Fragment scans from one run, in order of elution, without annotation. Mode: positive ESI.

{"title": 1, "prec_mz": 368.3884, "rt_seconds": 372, "peaks": [[88.1128, 22], [89.1168, 11], [90.1200, 1], [102.0922, 1], [199.9663, 4], [323.3167, 2], [351.2357, 2], [368.3895, 100]]}

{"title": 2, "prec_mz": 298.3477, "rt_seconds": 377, "peaks": [[88.1115, 1], [102.1302, 2], [127.0886, 1], [136.9284, 1], [143.1171, 1], [149.0232, 8], [150.0270, 14], [151.0274, 15], [196.9180, 2], [197.1014, 1], [197.1329, 1], [206.0908, 2], [207.0918, 6], [211.1517, 1], [256.9628, 3], [263.1517, 1], [263.2081, 1], [280.2325, 2], [281.1675, 13], [281.2070, 2], [281.2390, 1], [298.3474, 100]]}

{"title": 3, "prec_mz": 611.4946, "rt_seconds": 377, "peaks": [[59.0623, 7], [356.0746, 5], [387.1194, 8], [443.1681, 15], [443.1885, 10], [499.2393, 100], [555.3012, 74], [611.4988, 78]]}

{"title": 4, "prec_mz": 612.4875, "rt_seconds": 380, "peaks": [[167.0339, 2], [205.0883, 2], [223.0960, 9], [225.1129, 7], [251.0898, 17], [269.1016, 32], [287.1096, 3], [444.1718, 2], [477.3923, 14], [500.2418, 7], [521.3825, 11], [539.3940, 46], [556.3053, 6], [556.4287, 3], [577.4445, 3], [612.4836, 100]]}

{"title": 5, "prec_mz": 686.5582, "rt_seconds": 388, "peaks": [[149.0225, 27], [167.0308, 8], [205.0845, 7], [279.1592, 34], [391.2841, 100], [408.3000, 4], [413.2865, 12], [427.3089, 5], [441.3222, 18], [523.4726, 62], [537.4890, 7], [686.5585, 71]]}

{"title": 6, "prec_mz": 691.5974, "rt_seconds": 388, "peaks": [[301.1417, 30], [413.2662, 100], [691.5988, 27]]}

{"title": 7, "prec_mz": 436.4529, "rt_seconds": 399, "peaks": [[149.0226, 12], [167.0326, 2], [261.0423, 2], [279.1593, 2], [354.3739, 25], [377.1280, 4], [391.2856, 13], [419.3212, 2], [436.4519, 100]]}

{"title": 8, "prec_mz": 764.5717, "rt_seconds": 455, "peaks": [[102.1283, 24], [495.2660, 2], [551.3289, 3], [607.3889, 5], [663.4537, 14], [762.1335, 1], [764.5732, 100]]}

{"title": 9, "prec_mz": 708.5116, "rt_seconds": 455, "peaks": [[439.1998, 3], [495.2650, 14], [551.3282, 19], [607.3892, 30], [663.4529, 60], [708.5101, 100]]}

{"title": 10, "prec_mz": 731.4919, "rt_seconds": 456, "peaks": [[69.0469, 6], [184.0710, 2], [265.2505, 1], [339.2920, 12], [340.2900, 13], [392.2934, 7], [393.2929, 6], [495.2682, 1], [551.3263, 2], [551.3473, 1], [590.5558, 6], [607.3777, 1], [607.3948, 1], [663.4564, 5], [670.4588, 3], [670.4843, 1], [671.4705, 19], [713.5672, 1], [713.6035, 1], [729.2054, 1], [731.4908, 100]]}

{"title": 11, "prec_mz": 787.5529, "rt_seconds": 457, "peaks": [[125.1070, 37], [184.0731, 40], [397.2932, 3], [685.4308, 15], [686.4343, 32], [689.6356, 2], [702.4244, 2], [769.6568, 2], [787.5508, 100]]}

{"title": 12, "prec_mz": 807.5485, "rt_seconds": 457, "peaks": [[112.0880, 13], [143.1172, 10], [143.1537, 20], [144.1185, 8], [144.1578, 8], [145.1076, 100], [417.3303, 4], [496.2874, 4], [608.3911, 6], [663.4543, 14], [663.4901, 5], [664.4529, 67], [666.5976, 6], [685.4248, 6], [687.4498, 5], [696.3356, 5], [706.4881, 5], [747.4417, 18], [790.6630, 5]]}

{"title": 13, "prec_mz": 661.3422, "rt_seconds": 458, "peaks": [[301.1360, 70], [301.1518, 42], [563.5437, 100], [626.4979, 45], [644.5444, 15]]}

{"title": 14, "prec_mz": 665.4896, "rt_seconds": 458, "peaks": [[384.1440, 5], [439.2010, 5], [440.2042, 14], [441.2090, 13], [495.2646, 8], [496.2691, 42], [497.2739, 52], [552.3334, 31], [553.3339, 66], [608.3934, 24], [609.3980, 100]]}

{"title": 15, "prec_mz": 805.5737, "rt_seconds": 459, "peaks": [[142.1288, 4], [143.1174, 54], [143.1537, 100], [413.2679, 32], [414.2590, 17], [414.2801, 18], [415.2776, 24], [690.6614, 58], [745.4222, 7], [745.4556, 16], [745.5186, 23], [746.4457, 9], [769.5292, 7]]}

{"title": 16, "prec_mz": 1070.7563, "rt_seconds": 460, "peaks": [[551.3288, 4], [607.3881, 11], [663.4553, 100], [680.4837, 21], [1070.7574, 16]]}

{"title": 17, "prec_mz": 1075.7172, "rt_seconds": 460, "peaks": [[413.2653, 16], [685.4372, 99], [1075.7123, 100]]}

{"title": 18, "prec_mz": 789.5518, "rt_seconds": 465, "peaks": [[125.1051, 11], [127.0973, 18], [127.1198, 5], [184.0715, 100], [185.0775, 16], [340.3067, 7], [603.5163, 8], [604.5453, 94]]}

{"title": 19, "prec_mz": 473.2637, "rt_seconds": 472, "peaks": [[59.0633, 8], [88.1136, 1], [412.8788, 2], [413.2541, 13], [413.2711, 15], [413.2905, 3], [473.2628, 100]]}

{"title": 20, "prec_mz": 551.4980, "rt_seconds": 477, "peaks": [[88.1150, 1], [123.1157, 1], [221.0851, 1], [239.2363, 2], [299.3546, 1], [317.1071, 1], [327.0760, 1], [383.1379, 4], [413.2633, 1], [439.1966, 6], [491.1429, 1], [491.2146, 1], [491.2546, 1], [491.2731, 1], [495.2628, 14], [549.8511, 1], [551.5051, 100]]}

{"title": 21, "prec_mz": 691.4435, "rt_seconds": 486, "peaks": [[301.1407, 28], [413.2660, 100]]}

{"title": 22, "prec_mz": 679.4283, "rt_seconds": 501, "peaks": [[399.1171, 4], [455.1834, 15], [511.2442, 100], [567.3038, 46], [623.3693, 55], [662.4512, 5], [663.4493, 5]]}

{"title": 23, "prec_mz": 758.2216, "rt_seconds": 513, "peaks": [[147.0645, 1], [207.0318, 1], [221.0861, 2], [281.0515, 14], [295.1004, 1], [326.9716, 1], [341.0150, 5], [355.0709, 4], [415.0333, 4], [415.0567, 1], [429.0920, 5], [503.1079, 11], [725.1509, 1], [758.2216, 100]]}

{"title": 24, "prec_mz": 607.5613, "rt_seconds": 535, "peaks": [[267.2695, 1], [327.0846, 1], [329.1599, 1], [383.1462, 1], [439.2047, 3], [495.2665, 10], [551.3275, 8], [607.5677, 100]]}

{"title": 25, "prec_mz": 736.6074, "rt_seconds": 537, "peaks": [[74.0979, 11], [179.0009, 18], [194.9911, 4], [431.2834, 32], [447.2811, 6], [449.3016, 6], [683.5723, 11], [701.5767, 92], [719.5161, 17], [719.5887, 25], [736.6060, 100]]}

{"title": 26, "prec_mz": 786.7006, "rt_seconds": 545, "peaks": [[88.1120, 11], [184.0710, 2], [207.9929, 1], [396.3005, 1], [601.5331, 1], [617.2951, 1], [622.8940, 1], [685.4492, 2], [699.5869, 2], [699.6154, 1], [724.8588, 1], [724.9614, 1], [726.4366, 1], [726.7505, 1], [726.7772, 1], [769.5795, 1], [784.0901, 1], [786.6996, 100]]}

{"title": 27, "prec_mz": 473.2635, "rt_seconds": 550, "peaks": [[59.0622, 11], [88.1133, 2], [301.1387, 4], [301.1516, 2], [361.1891, 2], [361.2012, 2], [394.8921, 2], [413.2639, 41], [414.2655, 4], [414.2855, 2], [417.2629, 2], [473.2631, 100]]}

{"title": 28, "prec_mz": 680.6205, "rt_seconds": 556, "peaks": [[495.2635, 19], [551.3278, 21], [607.3907, 31], [663.4538, 100], [680.6197, 28]]}

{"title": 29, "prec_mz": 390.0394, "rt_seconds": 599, "peaks": [[88.1117, 20], [149.0219, 23], [276.8913, 15], [276.9067, 9], [279.1581, 5], [294.9106, 21], [304.9680, 5], [306.1819, 5], [312.9280, 11], [313.2786, 5], [329.8568, 11], [329.9126, 6], [329.9529, 7], [349.0636, 19], [355.0797, 10], [355.2116, 9], [355.2346, 20], [355.2809, 100], [373.1809, 6], [373.2532, 15], [373.3007, 16], [373.3189, 4]]}

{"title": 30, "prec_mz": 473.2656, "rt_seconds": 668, "peaks": [[59.0629, 12], [88.1142, 3], [301.1427, 4], [308.9924, 2], [357.1383, 4], [378.9208, 2], [412.9384, 3], [413.2652, 40], [414.2726, 3], [415.2541, 2], [415.2776, 3], [417.2655, 2], [473.2658, 100]]}

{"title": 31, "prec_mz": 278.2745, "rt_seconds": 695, "peaks": [[98.9759, 14], [149.0230, 100], [158.0121, 32], [205.0853, 25], [218.0697, 4]]}

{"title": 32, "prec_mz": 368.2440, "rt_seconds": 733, "peaks": [[88.1128, 100], [89.1162, 46], [90.1197, 7], [199.9651, 4], [323.3138, 5]]}

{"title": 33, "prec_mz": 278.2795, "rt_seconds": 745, "peaks": [[98.9758, 12], [149.0227, 100], [158.0117, 29], [205.0854, 25]]}

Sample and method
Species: Mus musculus
This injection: time: 24 weeks of age; material: sciatic nerve; strain: C57BL/6; treatment: high-fat diet, diet reversed to control
Study: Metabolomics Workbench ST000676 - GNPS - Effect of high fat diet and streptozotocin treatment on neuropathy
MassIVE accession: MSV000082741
